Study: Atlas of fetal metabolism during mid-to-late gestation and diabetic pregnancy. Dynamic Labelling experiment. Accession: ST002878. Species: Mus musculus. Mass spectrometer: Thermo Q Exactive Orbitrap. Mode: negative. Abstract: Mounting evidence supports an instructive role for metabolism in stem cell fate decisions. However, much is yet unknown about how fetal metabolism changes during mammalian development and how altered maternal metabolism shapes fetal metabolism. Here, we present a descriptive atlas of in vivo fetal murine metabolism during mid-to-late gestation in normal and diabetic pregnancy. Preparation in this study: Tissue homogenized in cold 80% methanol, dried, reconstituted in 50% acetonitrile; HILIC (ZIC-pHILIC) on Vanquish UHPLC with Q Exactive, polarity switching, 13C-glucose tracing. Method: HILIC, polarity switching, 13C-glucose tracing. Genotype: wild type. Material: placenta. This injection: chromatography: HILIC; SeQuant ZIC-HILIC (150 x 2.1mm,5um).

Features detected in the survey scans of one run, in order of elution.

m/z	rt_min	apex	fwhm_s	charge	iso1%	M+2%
437.8252	19.00	1.8e4	323	-	-	-
296.9073	19.00	1.5e4	388	-	-	-
118.9407	19.00	1.1e4	249	-	-	-
675.8995	19.00	8.6e3	78	-	-	-
376.8592	19.05	1.5e5	384	-	-	-
234.9439	19.05	7.2e4	388	-	-	-
316.8923	19.05	6.1e4	346	-	-	-
216.9336	19.05	2.4e4	374	-	-	-
274.9367	19.05	1.1e4	254	-	-	-
356.8645	19.11	1.2e4	199	-	-	-
297.9163	19.11	1.1e4	208	-	-	-
178.9018	19.11	1.1e4	120	-	-	-
200.9562	19.17	4.2e4	392	-	-	-
186.1600	19.17	1.4e4	70	-	-	-
411.8308	19.17	1.4e4	173	-	-	-
240.8698	19.22	1.6e4	150	-	-	-
397.8369	19.22	1.5e4	294	-	-	-
176.8940	19.22	1.2e4	136	-	-	-
238.8691	19.28	1.3e4	104	-	-	-
350.8595	19.28	1.3e4	87	-	-	-
434.8622	19.28	8.7e3	88	-	-	-
117.9272	19.33	7.9e4	146	-	-	-
114.9327	19.33	4.0e4	150	-	-	-
99.9244	19.33	1.9e4	150	-	-	-
234.8711	19.33	1.2e4	77	-	-	-
237.8702	19.33	1.2e4	84	-	-	-
536.7814	19.33	1.1e4	213	-	-	-
272.8825	19.39	8.4e4	143	-	-	-
196.9021	19.39	2.5e4	113	-	-	-
454.8364	19.39	1.8e4	333	-	-	-
569.9356	19.39	1.3e4	350	-	-	-
269.2116	19.39	9.7e3	356	-	-	-
274.8793	19.39	9.2e3	70	-	-	-
199.9530	19.39	8.7e3	46	-	-	-
195.9047	19.45	1.1e5	143	-	-	-
118.9255	19.45	2.0e4	153	-	-	-
273.8824	19.45	1.8e4	147	-	-	-
356.8744	19.45	1.1e4	268	-	-	-
492.7919	19.50	1.3e4	369	-	-	-
414.8438	19.56	8.2e4	336	1	23	-
192.9102	19.56	3.5e4	97	-	-	-
436.8254	19.61	6.2e4	364	-	-	-
370.8507	19.61	2.5e4	333	-	-	-
452.7993	19.61	1.6e4	302	-	-	-
430.8172	19.61	1.5e4	288	-	-	-
166.0604	19.61	1.4e4	60	-	-	-
394.8583	19.61	1.3e4	292	-	-	-
119.0237	19.61	1.1e4	26	-	-	-
484.8781	19.61	9.4e3	36	-	-	-
474.8228	19.61	8.6e3	30	-	-	-
380.8736	19.72	9.6e3	276	-	-	-
336.8669	19.78	1.6e5	357	-	-	-
480.8321	19.84	9.4e3	107	-	-	-
122.0342	19.89	1.5e4	127	-	-	-
105.9345	19.89	1.2e4	133	-	-	-
94.9824	19.94	1.6e4	248	-	-	-
172.9913	19.94	8.9e3	253	-	-	-
276.9002	20.00	6.6e4	381	-	-	-
337.8662	20.00	2.8e4	357	-	-	-
134.9841	20.05	4.8e4	378	-	-	-
400.8399	20.05	9.3e3	33	-	-	-
125.0958	20.05	9.0e3	399	-	-	-
366.8501	20.11	1.8e4	285	-	-	-
448.8363	20.11	1.3e4	50	-	-	-
127.0386	20.11	9.9e3	191	-	-	-
295.9106	20.16	1.4e4	347	-	-	-
340.9080	20.16	9.7e3	53	-	-	-
496.8046	20.22	9.9e3	103	-	-	-
166.0458	20.22	8.9e3	40	-	-	-
354.8773	20.27	1.3e5	357	-	-	-
94.9823	20.33	1.3e4	105	-	-	-
306.8836	20.39	1.1e4	37	-	-	-
234.9562	20.44	1.6e4	285	-	-	-
574.7817	20.44	1.1e4	271	-	-	-
458.8509	20.49	1.1e4	312	-	-	-
205.1587	20.49	8.7e3	194	-	-	-
292.8743	20.55	1.4e4	396	-	-	-
393.8614	20.61	2.2e4	292	-	-	-
166.0604	20.61	1.7e4	53	-	-	-
279.9058	20.71	1.1e4	265	-	-	-
208.9335	20.77	2.3e4	59	-	-	-
377.8405	20.77	1.8e4	296	-	-	-
176.9281	20.77	9.6e3	275	-	-	-
420.8537	20.77	9.3e3	23	-	-	-
116.0784	20.77	9.3e3	323	-	-	-
210.9305	20.77	8.8e3	36	-	-	-
316.8817	20.82	3.4e4	299	-	-	-
592.7922	20.82	9.0e3	158	-	-	-
416.8302	20.88	9.0e3	40	-	-	-
352.8407	20.93	2.1e4	329	-	-	-
166.0604	20.93	1.7e4	20	-	-	-
133.0128	20.93	1.3e4	381	-	-	-
358.8912	20.93	1.2e4	302	-	-	-
411.0885	20.93	8.9e3	33	-	-	-
198.9655	20.99	2.0e4	234	-	-	-
338.8632	20.99	1.6e4	347	-	-	-
296.8742	21.04	3.7e4	322	-	-	-
256.9150	21.04	2.9e4	333	-	-	-
552.7999	21.04	2.3e4	248	-	-	-
492.8607	21.10	1.1e4	141	-	-	-
438.8228	21.10	9.3e3	36	-	-	-
536.7817	21.10	8.9e3	56	-	-	-
330.9282	21.10	8.7e3	43	-	-	-
166.0603	21.15	1.8e4	29	-	-	-
133.0505	21.15	1.1e4	56	-	-	-
194.9511	21.21	1.9e5	353	-	-	-
118.0076	21.21	9.1e4	399	-	-	-
220.9475	21.21	1.6e4	272	-	-	-
652.7588	21.21	1.5e4	282	-	-	-
461.1584	21.21	9.5e3	46	-	-	-
94.9885	21.21	9.5e3	141	-	-	-
255.9178	21.26	4.0e4	326	-	-	-
306.9208	21.31	9.7e3	52	-	-	-
355.0969	21.31	9.2e3	76	-	-	-
176.9405	21.37	9.0e4	360	-	-	-
76.9810	21.37	9.1e3	224	-	-	-
514.8159	21.42	1.3e4	282	-	-	-
354.8894	21.48	1.3e4	244	-	-	-
290.8876	21.48	1.1e4	39	-	-	-
294.9107	21.53	1.3e5	371	-	-	-
400.8395	21.53	9.8e3	17	-	-	-
280.9146	21.53	8.7e3	204	-	-	-
492.8336	21.59	3.2e4	275	-	-	-
294.9226	21.59	2.1e4	285	-	-	-
94.9823	21.59	1.3e4	82	-	-	-
469.9764	21.64	1.6e4	309	-	-	-
378.8561	21.64	1.5e4	357	-	-	-
496.8044	21.64	1.0e4	98	-	-	-
414.8566	21.70	2.2e4	241	-	-	-
250.9181	21.75	9.6e3	36	-	-	-
436.8383	21.75	9.4e3	105	-	-	-
396.8335	21.80	9.3e3	49	-	-	-
319.8980	21.80	9.0e3	69	-	-	-
392.8747	21.86	2.6e4	214	-	-	-
356.8643	21.86	1.2e4	114	-	-	-
474.8227	21.86	1.2e4	171	-	-	-
173.9686	21.91	1.7e4	251	-	-	-
332.8956	21.97	5.8e4	285	-	-	-
312.9027	21.97	1.3e4	224	-	-	-
195.9507	21.97	1.1e4	340	-	-	-
446.8178	21.97	8.7e3	39	-	-	-
332.9079	22.02	2.9e4	174	-	-	-
94.0076	22.02	1.1e4	204	-	-	-
570.8096	22.02	1.1e4	221	-	-	-
330.8587	22.08	3.0e4	234	-	-	-
147.0286	22.08	1.3e4	402	-	-	-
198.9484	22.08	1.1e4	244	-	-	-
215.0551	22.08	8.6e3	62	-	-	-
114.9502	22.13	2.8e4	258	-	-	-
155.9580	22.13	2.5e4	272	-	-	-
630.7765	22.13	2.3e4	244	-	-	-
436.8684	22.13	1.4e4	295	-	-	-
174.9657	22.13	1.1e4	237	-	-	-
444.0235	22.13	1.0e4	124	-	-	-
311.9130	22.13	1.0e4	211	-	-	-
352.8820	22.19	4.0e4	151	-	-	-
525.9709	22.19	1.7e4	168	-	-	-
274.8912	22.19	1.6e4	171	-	-	-
274.9175	22.19	1.4e4	148	-	-	-
548.8283	22.19	1.1e4	141	-	-	-
392.8621	22.24	9.7e4	292	-	-	-
448.8696	22.24	5.6e4	154	1	20	15
484.8780	22.24	5.5e4	39	1	28	18
388.8906	22.24	4.1e4	59	-	-	-
111.0074	22.24	3.6e4	62	-	-	-
470.8518	22.24	2.5e4	167	-	-	-
276.9255	22.24	2.3e4	158	-	-	-
233.9356	22.24	1.8e4	227	-	-	-
644.8160	22.24	1.7e4	154	-	-	-
432.8542	22.24	1.6e4	271	-	-	-
214.9378	22.24	1.4e4	197	-	-	-
411.0884	22.24	1.4e4	59	-	-	-
212.9742	22.24	1.0e4	157	-	-	-
272.9413	22.24	1.0e4	95	-	-	-
191.0185	22.30	1.8e5	56	1	8	-
566.8388	22.30	4.6e4	217	1	26	-
270.8925	22.30	3.4e4	224	-	-	-
214.9255	22.30	3.1e4	231	-	-	-
526.8465	22.30	2.9e4	75	-	-	-
136.9476	22.30	1.9e4	342	-	-	-
276.9428	22.30	1.6e4	315	-	-	-
466.8675	22.30	1.2e4	36	-	-	-
333.8951	22.30	1.0e4	244	-	-	-
293.9150	22.30	9.3e3	43	-	-	-
532.8514	22.30	8.7e3	56	-	-	-
120.9880	22.30	8.6e3	36	-	-	-
232.9361	22.35	1.7e5	275	-	-	-
251.9464	22.35	5.4e4	241	1	21	-
507.9610	22.35	1.6e4	241	-	-	-
412.8610	22.35	1.5e4	82	-	-	-
314.8970	22.35	1.5e4	141	-	-	-
292.9032	22.35	1.1e4	82	-	-	-
441.8503	22.35	9.7e3	49	-	-	-
358.8787	22.35	9.6e3	23	-	-	-
292.9156	22.41	7.5e4	167	-	-	-
310.9136	22.41	5.9e4	237	-	-	-
232.9484	22.41	5.8e4	200	-	-	-
252.9438	22.41	4.0e4	227	-	-	-
194.9634	22.41	3.5e4	265	-	-	-
162.9561	22.41	3.0e4	52	-	-	-
